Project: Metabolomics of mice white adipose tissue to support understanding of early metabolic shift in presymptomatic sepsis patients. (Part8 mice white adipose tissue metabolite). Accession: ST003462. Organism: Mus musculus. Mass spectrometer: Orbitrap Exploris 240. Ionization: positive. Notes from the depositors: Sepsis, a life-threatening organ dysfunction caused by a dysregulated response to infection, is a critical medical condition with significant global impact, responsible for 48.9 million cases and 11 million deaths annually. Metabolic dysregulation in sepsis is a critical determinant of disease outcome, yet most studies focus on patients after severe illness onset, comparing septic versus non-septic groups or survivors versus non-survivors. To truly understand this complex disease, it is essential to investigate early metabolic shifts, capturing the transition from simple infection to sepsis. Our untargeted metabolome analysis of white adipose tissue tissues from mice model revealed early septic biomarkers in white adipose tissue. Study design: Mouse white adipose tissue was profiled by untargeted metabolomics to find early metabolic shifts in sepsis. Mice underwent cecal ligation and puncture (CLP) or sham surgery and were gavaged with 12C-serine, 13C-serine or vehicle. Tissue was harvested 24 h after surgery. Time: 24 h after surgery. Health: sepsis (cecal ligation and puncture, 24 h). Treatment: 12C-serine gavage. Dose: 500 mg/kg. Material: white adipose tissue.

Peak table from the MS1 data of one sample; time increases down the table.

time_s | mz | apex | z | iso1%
490 | 272.258 | 1.4e5 | - | -
490 | 197.190 | 1.2e5 | - | -
490 | 195.102 | 1.2e5 | - | -
490 | 111.080 | 1.1e5 | - | -
490 | 137.133 | 1.0e5 | - | -
491 | 387.193 | 3.8e5 | - | -
491 | 182.009 | 1.9e5 | - | -
491 | 195.174 | 1.1e5 | - | -
491 | 177.164 | 1.0e5 | - | -
491 | 251.186 | 1.4e5 | - | -
491 | 233.190 | 1.3e5 | - | -
491 | 193.195 | 1.1e5 | - | -
493 | 252.172 | 3.2e5 | - | -
493 | 217.162 | 2.2e5 | - | -
493 | 269.211 | 1.6e5 | - | -
493 | 225.132 | 1.0e5 | - | -
493 | 201.148 | 8.6e4 | - | -
493 | 119.085 | 7.8e4 | - | -
493 | 311.128 | 5.6e5 | - | -
493 | 223.075 | 3.7e5 | - | -
493 | 356.186 | 2.7e5 | - | -
493 | 451.353 | 2.4e5 | - | -
493 | 363.099 | 1.9e5 | - | -
493 | 288.922 | 9.5e4 | - | -
493 | 89.071 | 7.5e4 | - | -
494 | 230.248 | 4.7e5 | - | -
494 | 344.243 | 2.9e5 | - | -
494 | 358.222 | 2.3e5 | - | -
494 | 327.216 | 1.8e5 | - | -
494 | 520.333 | 8.4e4 | - | -
494 | 241.180 | 8.0e4 | - | -
495 | 163.039 | 4.5e5 | - | -
495 | 129.127 | 3.1e5 | - | -
495 | 733.453 | 1.7e5 | - | -
495 | 103.075 | 8.4e4 | - | -
495 | 241.142 | 6.8e4 | - | -
495 | 251.127 | 4.2e5 | - | -
495 | 203.143 | 3.1e5 | - | -
495 | 711.441 | 3.0e5 | - | -
495 | 150.027 | 1.2e5 | - | -
495 | 120.102 | 1.2e5 | - | -
495 | 128.107 | 1.1e5 | - | -
495 | 70.065 | 7.6e4 | - | -
496 | 263.081 | 4.6e5 | - | -
496 | 342.170 | 2.3e5 | - | -
496 | 115.039 | 1.2e5 | - | -
496 | 200.128 | 8.5e4 | - | -
496 | 565.354 | 8.0e4 | - | -
497 | 580.365 | 3.6e5 | - | -
497 | 99.008 | 3.0e5 | - | -
497 | 296.220 | 2.0e5 | - | -
497 | 173.078 | 1.8e5 | - | -
497 | 343.209 | 1.7e5 | - | -
497 | 263.200 | 1.0e5 | - | -
497 | 281.211 | 9.9e4 | - | -
497 | 246.863 | 7.0e4 | - | -
497 | 430.888 | 5.7e5 | - | -
497 | 332.120 | 5.0e5 | - | -
497 | 337.075 | 5.0e5 | - | -
497 | 224.063 | 4.6e5 | - | -
497 | 225.060 | 4.2e5 | - | -
497 | 432.885 | 3.8e5 | - | -
497 | 298.082 | 3.5e5 | - | -
497 | 447.784 | 3.0e5 | - | -
497 | 428.891 | 2.8e5 | - | -
497 | 452.870 | 2.8e5 | - | -
497 | 299.079 | 2.3e5 | - | -
497 | 434.882 | 2.0e5 | - | -
497 | 454.867 | 1.7e5 | - | -
497 | 298.877 | 1.3e5 | - | -
498 | 700.427 | 5.6e5 | - | -
498 | 744.453 | 5.6e5 | - | -
498 | 788.480 | 4.5e5 | 1 | 42
498 | 832.505 | 3.7e5 | - | -
498 | 698.263 | 3.2e5 | - | -
498 | 290.209 | 2.5e5 | - | -
498 | 83.060 | 1.4e5 | - | -
498 | 248.900 | 1.1e5 | - | -
498 | 127.075 | 8.0e4 | - | -
499 | 243.195 | 2.1e5 | - | -
499 | 280.162 | 1.2e5 | - | -
499 | 337.271 | 3.6e5 | - | -
499 | 711.942 | 2.0e5 | - | -
499 | 304.191 | 1.8e5 | - | -
499 | 315.289 | 1.2e5 | - | -
499 | 565.567 | 9.3e4 | - | -
499 | 282.279 | 8.1e4 | - | -
500 | 689.427 | 5.2e5 | 2 | 74
500 | 185.154 | 4.2e5 | - | -
500 | 167.143 | 3.6e5 | - | -
500 | 279.195 | 2.6e5 | - | -
500 | 567.364 | 2.3e5 | - | -
500 | 267.157 | 2.3e5 | - | -
500 | 222.112 | 1.7e5 | - | -
500 | 205.159 | 1.2e5 | - | -
500 | 258.243 | 1.2e5 | - | -
500 | 111.080 | 9.8e4 | - | -
501 | 153.127 | 5.1e5 | - | -
501 | 265.157 | 2.1e5 | - | -
501 | 244.227 | 1.6e5 | - | -
501 | 151.148 | 1.5e5 | - | -
501 | 223.206 | 1.3e5 | - | -
501 | 158.096 | 1.1e5 | - | -
501 | 93.070 | 8.7e4 | - | -
501 | 119.086 | 8.1e4 | - | -
502 | 90.977 | 3.7e5 | - | -
502 | 237.185 | 3.1e5 | - | -
502 | 315.157 | 2.9e5 | - | -
502 | 307.248 | 2.7e5 | - | -
502 | 382.837 | 2.4e5 | - | -
502 | 964.584 | 2.3e5 | - | -
502 | 251.047 | 1.9e5 | - | -
502 | 725.521 | 1.3e5 | - | -
502 | 203.107 | 1.2e5 | - | -
502 | 190.077 | 1.0e5 | - | -
502 | 99.080 | 8.6e4 | - | -
502 | 285.206 | 8.4e4 | - | -
502 | 699.265 | 7.4e4 | - | -
502 | 221.117 | 4.6e5 | - | -
502 | 920.559 | 4.5e5 | 1 | 58
502 | 277.180 | 2.7e5 | - | -
502 | 416.756 | 2.3e5 | - | -
502 | 313.237 | 1.5e5 | - | -
502 | 291.253 | 1.3e5 | - | -
502 | 123.092 | 1.0e5 | - | -
502 | 372.893 | 9.1e4 | - | -
502 | 244.191 | 8.5e4 | - | -
502 | 255.195 | 7.9e4 | - | -
502 | 468.390 | 7.3e4 | - | -
503 | 297.204 | 5.8e5 | - | -
503 | 101.023 | 5.5e5 | - | -
503 | 269.173 | 5.0e5 | - | -
503 | 211.169 | 4.2e5 | - | -
503 | 119.034 | 4.2e5 | - | -
503 | 253.141 | 2.5e5 | - | -
503 | 460.781 | 2.4e5 | - | -
503 | 392.243 | 2.4e5 | - | -
503 | 115.039 | 2.3e5 | - | -
503 | 394.743 | 2.0e5 | - | -
503 | 157.086 | 1.8e5 | - | -
503 | 512.795 | 1.2e5 | - | -
503 | 257.247 | 9.4e4 | - | -
503 | 313.330 | 8.3e4 | - | -
504 | 436.269 | 4.1e5 | - | -
504 | 358.222 | 1.8e5 | - | -
504 | 244.263 | 1.1e5 | - | -
504 | 726.023 | 1.0e5 | - | -
504 | 413.266 | 9.9e4 | - | -
504 | 661.312 | 7.9e4 | - | -
504 | 289.179 | 1.0e5 | - | -
504 | 281.174 | 1.0e5 | - | -
504 | 265.216 | 9.7e4 | - | -
504 | 72.044 | 8.9e4 | - | -
504 | 163.112 | 8.1e4 | - | -
504 | 285.298 | 7.6e4 | - | -
505 | 367.257 | 3.4e5 | - | -
505 | 255.158 | 8.3e4 | - | -
506 | 216.196 | 1.5e5 | - | -
506 | 221.190 | 9.8e4 | - | -
506 | 197.117 | 5.7e4 | - | -
506 | 183.102 | 4.7e5 | - | -
506 | 330.227 | 3.1e5 | - | -
506 | 353.266 | 2.9e5 | - | -
506 | 296.222 | 2.8e5 | - | -
506 | 86.060 | 2.4e5 | - | -
506 | 295.226 | 1.8e5 | - | -
506 | 233.154 | 1.5e5 | - | -
506 | 226.141 | 1.4e5 | - | -
506 | 359.291 | 1.2e5 | - | -
506 | 121.065 | 1.1e5 | - | -
506 | 293.210 | 1.1e5 | - | -
506 | 104.071 | 1.0e5 | - | -
506 | 70.073 | 7.5e4 | - | -
506 | 98.079 | 6.3e4 | - | -
507 | 256.191 | 4.5e5 | - | -
507 | 135.080 | 4.1e5 | - | -
507 | 368.301 | 3.9e5 | - | -
507 | 265.180 | 2.6e5 | - | -
507 | 165.091 | 2.4e5 | - | -
507 | 683.293 | 1.9e5 | - | -
507 | 211.206 | 1.2e5 | - | -
507 | 144.066 | 8.5e4 | - | -
507 | 521.327 | 8.4e4 | - | -
507 | 311.221 | 8.1e4 | - | -
507 | 167.070 | 8.0e4 | - | -
508 | 315.157 | 1.8e5 | - | -
508 | 295.190 | 8.7e4 | - | -
508 | 289.194 | 2.6e5 | - | -
508 | 399.235 | 9.3e4 | - | -
508 | 403.233 | 8.0e4 | - | -
508 | 144.983 | 7.2e4 | - | -
509 | 165.055 | 4.0e5 | - | -
509 | 253.143 | 2.9e5 | - | -
509 | 197.081 | 2.2e5 | - | -
509 | 235.133 | 1.1e5 | - | -
509 | 163.148 | 1.0e5 | - | -
509 | 175.148 | 8.6e4 | - | -
509 | 290.926 | 7.0e4 | - | -
509 | 258.214 | 6.1e4 | - | -
510 | 251.164 | 7.7e4 | - | -
510 | 85.101 | 6.4e4 | - | -
510 | 240.232 | 3.2e5 | - | -
510 | 293.175 | 2.2e5 | - | -
510 | 450.771 | 1.3e5 | - | -
510 | 503.822 | 7.1e4 | - | -
511 | 186.185 | 3.7e5 | - | -
511 | 279.195 | 1.5e5 | - | -
511 | 139.112 | 9.7e4 | - | -
511 | 239.127 | 7.5e4 | - | -
511 | 217.159 | 6.8e4 | - | -
512 | 263.222 | 5.2e5 | - | -
512 | 294.206 | 4.8e5 | - | -
512 | 315.135 | 3.3e5 | - | -
512 | 175.112 | 1.6e5 | - | -
512 | 103.075 | 9.1e4 | - | -
512 | 565.354 | 6.9e4 | - | -
512 | 131.070 | 6.8e4 | - | -
512 | 320.243 | 3.7e5 | - | -
512 | 87.078 | 2.1e5 | - | -
512 | 367.246 | 2.0e5 | - | -
512 | 215.164 | 9.6e4 | - | -
512 | 273.185 | 9.2e4 | - | -
512 | 376.342 | 8.2e4 | - | -
512 | 309.242 | 8.2e4 | - | -
512 | 392.287 | 7.9e4 | - | -
512 | 528.768 | 7.6e4 | - | -
512 | 127.112 | 7.5e4 | - | -
513 | 230.211 | 3.9e5 | - | -
513 | 327.253 | 1.6e5 | - | -
513 | 335.220 | 1.2e5 | - | -
513 | 395.364 | 8.7e4 | - | -
513 | 478.322 | 8.4e4 | - | -
513 | 495.224 | 6.3e4 | - | -
514 | 253.214 | 2.9e5 | - | -
514 | 594.396 | 1.9e5 | - | -
514 | 143.107 | 7.3e4 | - | -
514 | 246.862 | 7.1e4 | - | -
514 | 339.216 | 1.2e5 | - | -
514 | 281.173 | 9.7e4 | - | -
514 | 219.195 | 8.5e4 | - | -
514 | 190.988 | 6.3e4 | - | -
514 | 285.205 | 6.2e4 | - | -
514 | 532.710 | 5.9e4 | - | -
515 | 559.343 | 1.3e5 | - | -
515 | 565.567 | 9.3e4 | - | -
515 | 454.767 | 6.9e4 | - | -
515 | 221.153 | 5.6e4 | - | -
516 | 215.126 | 6.6e4 | - | -
516 | 152.969 | 5.6e4 | - | -
516 | 537.330 | 1.2e5 | - | -
516 | 188.128 | 8.7e4 | - | -
516 | 288.253 | 7.7e4 | - | -
516 | 581.857 | 7.5e4 | - | -
516 | 282.204 | 6.6e4 | - | -
517 | 241.216 | 1.8e5 | - | -
517 | 217.068 | 1.1e5 | - | -
517 | 149.961 | 8.0e4 | - | -
518 | 255.232 | 1.5e5 | - | -
518 | 271.227 | 1.4e5 | - | -
518 | 481.817 | 6.4e4 | - | -
518 | 207.138 | 6.1e4 | - | -
518 | 175.090 | 9.6e4 | - | -
518 | 387.214 | 6.9e4 | - | -
518 | 517.778 | 6.8e4 | - | -
518 | 174.962 | 6.3e4 | - | -
519 | 194.116 | 1.9e5 | - | -
519 | 247.167 | 1.5e5 | - | -
519 | 128.107 | 1.1e5 | - | -
519 | 281.912 | 6.9e4 | - | -
520 | 336.931 | 2.1e5 | - | -
520 | 332.331 | 1.4e5 | - | -
520 | 255.123 | 1.4e5 | - | -
520 | 337.246 | 1.4e5 | - | -
520 | 328.212 | 9.9e4 | - | -
520 | 341.243 | 6.8e4 | - | -
520 | 101.060 | 3.0e5 | - | -
520 | 153.091 | 1.3e5 | - | -
520 | 520.333 | 7.8e4 | - | -
520 | 472.780 | 7.7e4 | - | -
521 | 87.044 | 5.6e5 | - | -
521 | 316.321 | 2.1e5 | - | -
521 | 281.138 | 1.8e5 | - | -
521 | 437.194 | 1.8e5 | - | -
521 | 233.190 | 1.3e5 | - | -
521 | 323.222 | 1.3e5 | - | -
521 | 299.258 | 1.1e5 | - | -
521 | 654.259 | 1.1e5 | - | -
521 | 244.191 | 8.2e4 | - | -
521 | 119.085 | 7.5e4 | - | -
521 | 255.158 | 7.3e4 | - | -
521 | 532.711 | 6.4e4 | - | -
522 | 315.253 | 3.5e5 | - | -
522 | 313.310 | 8.6e4 | - | -
522 | 199.133 | 8.1e4 | - | -
522 | 424.364 | 6.5e4 | - | -
522 | 323.916 | 6.1e4 | - | -
522 | 144.983 | 6.1e4 | - | -
522 | 332.279 | 5.1e5 | - | -
522 | 279.232 | 4.9e5 | - | -
522 | 382.295 | 4.8e5 | - | -
522 | 297.242 | 4.5e5 | - | -
522 | 337.235 | 4.1e5 | - | -
522 | 685.436 | 1.5e5 | - | -
523 | 682.290 | 5.4e5 | - | -
523 | 181.159 | 2.1e5 | - | -
523 | 163.148 | 1.5e5 | - | -
524 | 350.947 | 8.1e4 | - | -
524 | 70.065 | 7.6e4 | - | -
524 | 84.044 | 7.6e4 | - | -
524 | 257.247 | 7.4e4 | - | -
524 | 249.206 | 6.3e4 | - | -
524 | 221.190 | 1.6e5 | - | -
524 | 87.085 | 8.0e4 | - | -
524 | 137.096 | 7.5e4 | - | -
524 | 106.086 | 6.5e4 | - | -
524 | 143.070 | 6.3e4 | - | -
525 | 288.253 | 4.3e5 | - | -
525 | 186.185 | 2.0e5 | - | -
525 | 310.236 | 1.4e5 | - | -
525 | 298.208 | 8.3e4 | - | -
525 | 294.920 | 7.0e4 | - | -
525 | 528.768 | 6.7e4 | - | -
526 | 219.174 | 4.4e5 | - | -
526 | 136.022 | 1.4e5 | - | -
526 | 427.267 | 9.6e4 | - | -
526 | 699.266 | 8.7e4 | - | -
526 | 279.204 | 3.8e5 | - | -
526 | 98.984 | 3.8e5 | - | -
526 | 163.075 | 3.1e5 | - | -
526 | 211.109 | 2.7e5 | - | -
526 | 87.078 | 2.2e5 | - | -
526 | 332.292 | 1.6e5 | - | -
526 | 177.993 | 1.4e5 | - | -
526 | 371.315 | 1.3e5 | - | -
526 | 444.807 | 1.2e5 | - | -
526 | 189.978 | 1.1e5 | - | -
526 | 425.363 | 1.1e5 | - | -
526 | 119.086 | 8.3e4 | - | -
526 | 193.143 | 7.6e4 | - | -
527 | 212.201 | 5.4e5 | - | -
527 | 177.127 | 2.9e5 | - | -
527 | 331.284 | 1.9e5 | - | -
527 | 159.117 | 1.4e5 | - | -
528 | 503.290 | 3.4e5 | - | -
529 | 94.292 | 5.7e5 | - | -
529 | 846.609 | 5.5e5 | - | -
529 | 497.272 | 5.3e5 | - | -
529 | 613.169 | 5.0e5 | - | -
529 | 431.319 | 5.0e5 | - | -
529 | 474.354 | 4.3e5 | - | -
529 | 673.397 | 3.9e5 | - | -
529 | 427.327 | 3.8e5 | - | -
529 | 901.531 | 3.8e5 | - | -
529 | 498.258 | 2.7e5 | - | -
529 | 128.071 | 2.1e5 | - | -
529 | 131.961 | 2.0e5 | - | -
529 | 394.303 | 5.7e5 | - | -
529 | 878.547 | 5.5e5 | - | -
529 | 807.620 | 4.8e5 | - | -
529 | 341.278 | 4.6e5 | - | -
529 | 839.641 | 4.1e5 | - | -
529 | 840.643 | 3.6e5 | - | -
529 | 210.668 | 3.4e5 | - | -
529 | 426.322 | 3.4e5 | - | -
529 | 499.264 | 3.1e5 | - | -
529 | 890.545 | 3.1e5 | - | -
529 | 107.586 | 3.0e5 | - | -
530 | 179.064 | 2.6e5 | - | -
531 | 635.152 | 2.7e5 | - | -
531 | 392.282 | 2.4e5 | - | -
531 | 129.054 | 1.0e5 | - | -
532 | 248.258 | 5.4e5 | - | -
532 | 239.070 | 3.4e5 | - | -
532 | 310.201 | 2.8e5 | - | -
532 | 380.301 | 2.5e5 | - | -
532 | 344.186 | 1.6e5 | - | -
532 | 328.215 | 1.5e5 | - | -
532 | 189.978 | 1.5e5 | - | -
532 | 548.452 | 1.2e5 | - | -
532 | 223.169 | 1.1e5 | - | -
532 | 267.268 | 1.0e5 | - | -
532 | 661.311 | 8.4e4 | - | -
532 | 84.044 | 8.3e4 | - | -
533 | 195.102 | 5.3e5 | - | -
533 | 265.216 | 5.2e5 | - | -
533 | 351.099 | 2.3e5 | - | -
533 | 177.091 | 2.0e5 | - | -
533 | 115.075 | 1.1e5 | - | -
533 | 237.185 | 1.0e5 | - | -
533 | 282.279 | 8.5e4 | - | -
533 | 223.097 | 3.9e5 | - | -
533 | 181.049 | 1.8e5 | - | -
533 | 195.138 | 1.0e5 | - | -
533 | 189.112 | 9.6e4 | - | -
533 | 211.133 | 9.1e4 | - | -
533 | 403.233 | 8.9e4 | - | -
533 | 88.022 | 8.2e4 | - | -
534 | 332.293 | 3.3e5 | - | -
534 | 297.242 | 1.3e5 | - | -
534 | 472.780 | 9.2e4 | - | -
